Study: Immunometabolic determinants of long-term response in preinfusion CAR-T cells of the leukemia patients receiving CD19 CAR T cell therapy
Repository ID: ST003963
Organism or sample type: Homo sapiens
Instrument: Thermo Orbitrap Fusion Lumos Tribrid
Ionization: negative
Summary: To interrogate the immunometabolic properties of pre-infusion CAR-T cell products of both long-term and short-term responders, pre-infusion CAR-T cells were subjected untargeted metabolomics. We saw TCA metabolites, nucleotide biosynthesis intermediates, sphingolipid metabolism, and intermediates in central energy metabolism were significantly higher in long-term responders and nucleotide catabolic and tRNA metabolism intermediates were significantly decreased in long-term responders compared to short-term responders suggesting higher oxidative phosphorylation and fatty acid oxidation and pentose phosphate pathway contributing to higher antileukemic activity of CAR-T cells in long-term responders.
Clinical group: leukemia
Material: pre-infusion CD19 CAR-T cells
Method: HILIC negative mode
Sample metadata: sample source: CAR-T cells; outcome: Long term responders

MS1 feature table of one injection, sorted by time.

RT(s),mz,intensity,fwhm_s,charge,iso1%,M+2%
864,235.9206,2.6e4,106,-,-,-
865,178.2924,3.7e4,11,-,-,-
866,116.9342,3.7e4,5,-,-,-
867,370.8687,5.9e4,10,-,-,-
867,278.9972,2.7e4,52,-,-,-
867,315.9275,2.5e4,6,-,-,-
868,202.1139,2.6e4,15,-,-,-
869,129.0194,2.5e5,17,-,-,-
870,202.1090,3.3e4,13,-,-,-
872,202.0571,1.4e5,9,-,-,-
873,112.9991,2.1e5,20,-,-,-
874,201.6856,6.9e4,10,-,-,-
874,202.0392,2.8e4,3,-,-,-
874,202.0526,1.1e5,10,-,-,-
874,116.9343,4.0e4,5,-,-,-
876,183.0659,2.5e4,24,-,-,-
877,112.9810,4.0e4,13,-,-,-
877,129.0194,2.5e5,6,-,-,-
878,115.0400,2.3e5,6,-,-,-
878,112.9900,8.6e4,5,-,-,-
879,116.9339,3.8e4,3,-,-,-
880,202.4729,5.9e4,4,-,-,-
880,202.1134,3.1e4,12,-,-,-
880,305.2153,2.8e4,24,-,-,-
880,202.1086,2.6e4,6,-,-,-
881,155.0093,2.6e4,10,-,-,-
882,202.0267,3.4e4,3,-,-,-
882,112.9811,4.2e4,5,-,-,-
883,202.0548,8.1e4,5,-,-,-
885,178.2924,3.1e4,7,-,-,-
885,112.9902,8.0e4,5,-,-,-
887,202.0485,5.1e4,4,-,-,-
887,116.9344,4.5e4,12,-,-,-
890,112.9991,2.2e5,6,-,-,-
891,129.0194,2.6e5,12,-,-,-
891,288.0131,2.9e4,3,-,-,-
892,112.9900,7.9e4,4,-,-,-
895,112.9809,4.5e4,8,-,-,-
896,112.9991,2.1e5,3,-,-,-
